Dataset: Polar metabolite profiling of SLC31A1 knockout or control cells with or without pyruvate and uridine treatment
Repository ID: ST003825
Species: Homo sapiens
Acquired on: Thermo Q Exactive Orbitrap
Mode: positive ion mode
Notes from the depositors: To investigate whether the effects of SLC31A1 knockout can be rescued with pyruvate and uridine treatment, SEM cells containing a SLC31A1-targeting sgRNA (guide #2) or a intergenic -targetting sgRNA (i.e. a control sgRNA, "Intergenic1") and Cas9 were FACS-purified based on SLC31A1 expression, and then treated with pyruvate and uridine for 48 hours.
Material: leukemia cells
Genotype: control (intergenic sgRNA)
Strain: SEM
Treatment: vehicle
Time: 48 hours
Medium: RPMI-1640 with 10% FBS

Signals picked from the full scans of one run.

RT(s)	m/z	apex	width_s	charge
97	89.952	9.2e4	12	-
97	81.170	8.5e4	13	-
97	313.321	7.2e4	13	-
98	87.397	3.2e5	24	-
98	776.575	2.5e5	10	-
98	716.517	2.5e5	19	1
98	387.192	2.4e5	7	-
98	782.593	2.4e5	25	1
98	275.112	2.4e5	9	-
98	327.007	2.3e5	24	-
98	470.067	1.7e5	25	-
98	313.143	1.4e5	19	-
98	664.525	1.3e5	12	-
98	277.237	1.0e5	24	-
98	237.112	9.8e4	21	-
98	209.117	9.6e4	27	-
98	354.284	9.0e4	10	-
98	93.068	8.8e4	7	-
98	237.185	6.9e4	25	-
98	369.350	6.8e4	13	-
99	84.507	4.0e5	21	-
99	81.505	3.8e5	16	-
99	90.177	3.3e5	15	-
99	87.175	2.9e5	15	-
99	84.396	2.8e5	15	-
99	824.610	2.7e5	19	1
99	678.500	2.7e5	13	1
99	820.578	2.4e5	13	-
99	864.638	2.3e5	25	1
99	87.734	2.3e5	10	-
99	293.195	2.2e5	16	-
99	457.303	2.2e5	10	-
99	329.004	2.1e5	24	-
99	368.263	2.1e5	7	-
99	308.279	2.0e5	12	-
99	87.063	2.0e5	13	-
99	277.200	1.9e5	12	-
99	184.069	1.9e5	22	-
99	373.174	1.9e5	6	-
99	294.226	1.9e5	16	-
99	84.731	1.8e5	21	-
99	81.392	1.8e5	21	-
99	779.569	1.8e5	36	-
99	78.503	1.7e5	10	-
99	90.290	1.6e5	18	-
99	886.624	1.4e5	10	-
99	354.248	1.4e5	10	-
99	88.288	1.4e5	10	-
99	81.618	1.4e5	22	-
99	343.187	1.4e5	12	-
99	82.951	1.4e5	28	-
99	78.285	1.3e5	7	-
99	449.348	1.3e5	16	-
99	255.122	1.3e5	24	-
99	743.538	1.3e5	21	-
99	712.521	1.1e5	13	-
99	79.840	1.1e5	7	-
99	818.635	1.1e5	30	-
99	764.551	9.6e4	16	-
99	159.065	9.2e4	10	-
99	714.537	8.9e4	7	-
99	85.842	8.2e4	18	-
99	86.066	7.9e4	19	-
99	81.729	7.8e4	12	-
99	90.401	7.5e4	13	-
99	78.615	7.3e4	12	-
99	82.727	7.2e4	13	-
99	83.062	5.6e4	10	-
101	78.174	3.6e5	21	-
101	264.159	3.1e5	22	-
101	689.552	2.9e5	13	-
101	530.288	1.8e5	10	-
101	209.154	1.7e5	34	-
101	279.179	1.7e5	6	-
101	310.222	1.5e5	9	-
101	728.517	1.4e5	15	-
101	88.512	1.1e5	22	-
101	890.655	1.1e5	25	-
101	82.955	1.0e5	31	-
101	296.206	1.0e5	21	-
101	825.651	1.0e5	22	-
101	90.064	9.9e4	27	-
101	195.138	9.1e4	34	-
101	415.210	8.8e4	30	-
101	190.144	8.5e4	18	-
102	239.128	2.5e5	27	-
102	384.294	1.8e5	12	-
102	729.587	1.6e5	18	-
102	717.585	1.3e5	22	-
102	826.625	1.0e5	27	-
104	358.367	2.1e5	24	-
104	326.253	1.5e5	24	-
104	88.288	8.9e4	15	-
104	281.139	7.6e4	37	-
104	269.138	7.0e4	28	-
105	731.601	2.7e5	25	-
105	721.587	2.4e5	31	-
105	760.634	2.1e5	15	-
105	811.662	1.9e5	31	-
105	125.000	1.6e5	24	-
105	733.584	1.4e5	10	-
105	508.375	1.2e5	16	-
105	78.503	1.2e5	7	-
105	78.173	9.2e4	28	-
105	322.294	8.5e4	30	-
105	167.107	8.3e4	48	-
105	785.645	7.4e4	37	-
105	235.154	7.1e4	24	-
105	316.210	7.1e4	16	-
105	153.091	6.2e4	28	-
107	522.355	3.4e5	13	1
107	295.210	1.9e5	28	-
107	482.323	1.3e5	13	-
107	866.654	8.2e4	27	-
108	87.734	2.2e5	25	-
108	179.126	1.0e5	88	-
108	605.549	9.8e4	18	-
108	870.988	9.4e4	18	-
108	77.038	7.8e4	15	-
108	330.336	7.2e4	27	-
108	193.134	6.0e4	108	-
110	799.632	2.2e5	34	-
110	842.653	1.6e5	46	1
110	476.004	1.4e5	25	-
110	101.060	1.1e5	43	-
110	755.566	1.1e5	28	-
110	175.148	9.6e4	51	-
110	270.103	8.6e4	72	-
110	438.970	6.9e4	15	-
110	91.054	6.4e4	7	-
110	256.227	5.9e4	15	-
111	105.033	2.5e5	16	-
111	824.646	1.7e5	39	-
111	123.080	1.3e5	52	-
111	278.094	7.1e4	24	-
111	789.538	6.2e4	7	-
113	816.637	2.8e5	34	-
113	476.305	1.9e5	22	-
113	501.114	1.6e5	19	-
113	776.602	1.6e5	31	-
113	802.622	1.4e5	36	-
113	520.332	1.3e5	22	-
113	731.572	6.8e4	45	-
113	128.143	5.8e4	82	-
114	192.138	1.7e5	30	-
114	207.159	1.1e5	27	-
114	812.669	6.5e4	13	-
114	397.177	6.4e4	12	-
114	208.154	5.4e4	21	-
116	487.099	1.1e5	24	-
116	254.211	6.4e4	27	-
116	272.185	5.0e4	23	-
117	229.199	2.5e5	67	-
117	84.507	1.9e5	18	-
117	378.986	1.6e5	16	-
117	702.534	1.4e5	22	-
117	749.613	9.7e4	64	-
117	800.644	7.0e4	27	-
117	286.248	6.6e4	24	-
117	255.159	4.8e4	12	-
117	225.148	4.7e4	17	-
117	205.159	4.3e4	10	-
119	352.131	2.4e5	30	-
119	211.169	1.4e5	48	-
119	114.037	1.0e5	22	-
119	817.642	9.8e4	28	-
119	217.107	9.4e4	28	-
119	517.330	8.5e4	27	-
119	297.134	6.5e4	34	-
119	123.040	5.6e4	24	-
119	312.237	5.5e4	12	-
120	214.180	2.1e5	52	-
120	473.082	1.8e5	16	-
120	972.727	7.8e4	27	-
120	272.222	7.1e4	28	-
120	252.060	6.0e4	7	-
120	864.568	5.0e4	8	-
122	357.087	3.0e5	23	1
122	380.163	2.3e5	28	-
122	250.063	1.9e5	17	-
122	163.133	1.7e5	30	-
122	193.159	1.5e5	36	-
122	356.013	1.5e5	19	-
122	91.054	1.0e5	23	-
122	241.170	8.4e4	27	-
122	868.670	4.5e4	11	-
123	393.158	2.2e5	33	-
123	309.126	2.1e5	23	-
123	373.060	1.0e5	23	-
123	803.628	5.8e4	8	-
123	313.175	4.8e4	17	-
123	346.156	4.6e4	9	-
123	225.196	4.4e4	12	-
123	95.060	4.2e4	12	-
123	211.097	4.0e4	7	-
123	179.107	3.9e4	9	-
125	432.279	1.8e5	26	-
125	380.035	1.5e5	23	-
125	302.243	1.4e5	15	-
125	216.196	1.4e5	30	-
125	274.274	1.1e5	48	-
125	517.121	1.1e5	14	-
125	320.069	8.9e4	26	-
125	181.159	7.8e4	29	-
125	247.088	6.6e4	35	-
125	395.994	6.1e4	8	-
125	307.110	6.1e4	18	-
125	191.143	5.3e4	18	-
125	329.243	4.6e4	12	-
125	197.153	4.2e4	9	-
126	198.185	2.3e5	23	-
126	237.169	2.0e5	30	-
126	180.175	1.7e5	14	-
126	266.173	7.2e4	9	-
126	209.092	6.7e4	25	-
126	146.118	6.5e4	14	-
126	413.021	5.7e4	6	-
126	243.206	5.3e4	12	-
128	388.253	2.4e5	26	-
128	343.294	1.3e5	24	-
128	163.148	8.6e4	15	-
128	432.309	7.8e4	12	-
128	227.164	6.1e4	14	-
128	294.116	5.3e4	14	-
128	252.098	4.8e4	8	-
128	117.091	4.2e4	12	-
129	193.143	2.9e5	17	-
129	180.102	1.9e5	18	-
129	236.047	1.7e5	12	-
129	208.169	1.0e5	36	-
129	450.320	1.0e5	17	-
129	155.107	8.0e4	37	-
129	468.973	7.4e4	20	-
129	183.102	7.2e4	53	-
129	238.044	6.4e4	11	-
129	171.186	5.8e4	14	-
129	158.117	5.7e4	60	-
129	120.081	4.8e4	9	-
129	228.159	4.4e4	11	-
129	256.227	4.3e4	8	-
131	230.175	2.3e5	15	-
131	210.170	7.3e4	14	-
131	327.200	6.5e4	11	-
131	310.110	6.2e4	115	-
131	136.112	5.8e4	62	-
131	158.096	5.0e4	8	-
131	260.185	4.8e4	15	-
132	344.226	2.8e5	18	1
132	427.094	2.2e5	14	-
132	516.008	1.4e5	14	-
132	268.960	1.0e5	8	-
132	223.154	9.0e4	18	-
132	164.074	7.7e4	11	-
132	184.170	5.8e4	14	-
132	198.113	5.7e4	57	-
132	198.128	4.5e4	8	-
134	166.050	1.4e5	11	-
134	400.242	1.3e5	15	-
134	249.134	1.3e5	15	-
134	451.062	1.1e5	14	-
134	219.057	8.1e4	12	-
134	206.092	5.9e4	17	-
134	518.004	4.9e4	8	-
135	300.201	4.0e5	14	-
135	283.175	2.6e5	15	-
135	224.029	1.8e5	12	-
135	484.035	8.3e4	11	-
135	156.081	7.9e4	17	-
135	310.248	7.0e4	11	-
135	313.967	7.0e4	12	-
135	219.113	6.2e4	15	-
137	174.149	1.6e5	18	-
137	338.097	1.4e5	11	-
137	227.103	1.3e5	18	-
137	432.084	1.1e5	11	-
137	302.195	8.3e4	14	-
137	476.004	7.0e4	23	-
137	202.086	6.6e4	14	-
137	870.686	6.3e4	56	-
137	209.138	6.0e4	14	-
138	198.149	2.5e5	9	-
138	365.007	2.2e5	9	-
138	196.097	2.1e5	14	-
138	462.966	1.9e5	14	-
138	528.180	1.7e5	6	-
138	133.076	1.7e5	11	-
138	439.026	1.6e5	15	-
138	367.004	1.4e5	8	-
138	398.046	1.3e5	23	-
138	461.009	1.3e5	18	-
138	355.171	1.1e5	14	-
138	216.159	1.1e5	9	-
138	336.064	1.0e5	9	-
138	369.037	9.8e4	9	-
138	361.049	9.2e4	9	-
138	421.016	9.2e4	9	-
138	240.142	8.4e4	75	-
138	261.087	8.4e4	17	-
138	220.072	8.2e4	9	-
138	215.139	7.7e4	8	-
138	156.138	7.6e4	74	-
138	178.097	6.5e4	41	-
138	223.035	5.1e4	9	-
138	865.641	4.4e4	14	-
140	446.991	3.0e5	17	1
140	870.988	1.7e5	14	-
140	283.029	1.6e5	24	-
140	409.030	1.1e5	6	-
140	211.045	7.4e4	38	-
140	186.112	6.0e4	15	-
140	194.085	5.6e4	24	-
140	420.318	5.2e4	47	-
141	136.076	7.0e4	51	-
141	287.232	5.9e4	9	-
141	137.060	4.8e4	12	-
143	394.068	9.7e4	14	-
143	241.082	9.4e4	18	-
143	437.046	9.4e4	15	-
143	266.113	7.7e4	66	-
143	152.107	5.8e4	17	-
143	79.029	5.6e4	17	-
143	341.169	5.2e4	21	-
144	212.149	2.2e5	21	-
144	568.990	9.5e4	23	-
144	133.086	8.7e4	41	-
144	177.112	8.0e4	41	-
144	787.658	7.7e4	53	-
144	457.303	6.1e4	15	-
144	160.133	6.0e4	99	-
144	249.087	6.0e4	18	-
144	664.454	5.1e4	14	-
144	882.596	5.0e4	8	-
144	722.505	4.4e4	14	-
146	214.107	2.3e5	21	-
146	208.016	2.1e5	15	-
146	216.123	1.8e5	57	-
146	167.074	1.5e5	9	-
146	181.026	1.0e5	12	-
146	210.013	8.2e4	14	-
146	370.045	6.6e4	53	-
146	222.052	6.2e4	14	-
146	846.659	5.8e4	12	-
146	160.076	4.9e4	12	-
147	167.074	1.3e5	24	-
147	172.097	7.4e4	58	-
147	124.076	6.3e4	66	-
147	341.140	6.2e4	9	-
147	167.139	5.2e4	14	-
147	184.133	4.9e4	27	-
147	254.211	4.5e4	17	-
147	308.279	4.4e4	21	-
149	199.096	1.7e5	24	-
149	168.079	1.5e5	18	-
149	194.118	1.2e5	102	-
149	293.195	5.3e4	12	-
149	179.082	5.2e4	18	-
149	148.060	4.9e4	11	-
149	221.092	4.5e4	9	-
149	207.159	4.2e4	15	-
149	166.086	4.2e4	6	-
149	222.076	4.0e4	12	-
150	355.112	8.8e4	58	-
152	294.054	1.3e5	21	-
152	177.074	6.4e4	27	-
153	351.081	3.8e5	26	1
153	332.330	1.2e5	44	-
153	432.038	9.8e4	29	-
153	169.133	8.7e4	29	-
153	209.092	5.8e4	42	-
153	265.081	4.8e4	15	-
153	75.055	4.5e4	32	-
155	130.086	2.1e5	26	-
155	373.061	8.1e4	26	-
155	84.064	5.1e4	39	-
155	156.102	4.8e4	41	-
155	183.113	4.1e4	27	-
156	168.123	3.5e5	18	-
156	188.055	9.1e4	42	-
156	197.044	6.8e4	18	-
156	376.058	6.8e4	27	-
156	468.973	5.7e4	21	-
156	132.102	4.9e4	42	-
156	425.074	4.4e4	11	-
158	347.079	1.7e5	29	-
158	136.063	1.1e5	15	-
158	228.087	8.1e4	45	-
158	89.059	6.8e4	45	-
158	206.139	6.1e4	33	-
158	229.070	5.8e4	40	-
159	279.097	3.0e5	55	1
159	170.045	1.6e5	49	-
159	208.170	6.4e4	40	-
159	761.985	6.1e4	33	-
159	146.081	5.7e4	35	-
159	155.107	5.6e4	27	-
159	151.050	4.8e4	20	-
159	476.305	4.7e4	8	-
161	251.102	4.0e5	23	1
161	388.056	1.4e5	26	-
161	299.086	1.2e5	20	-
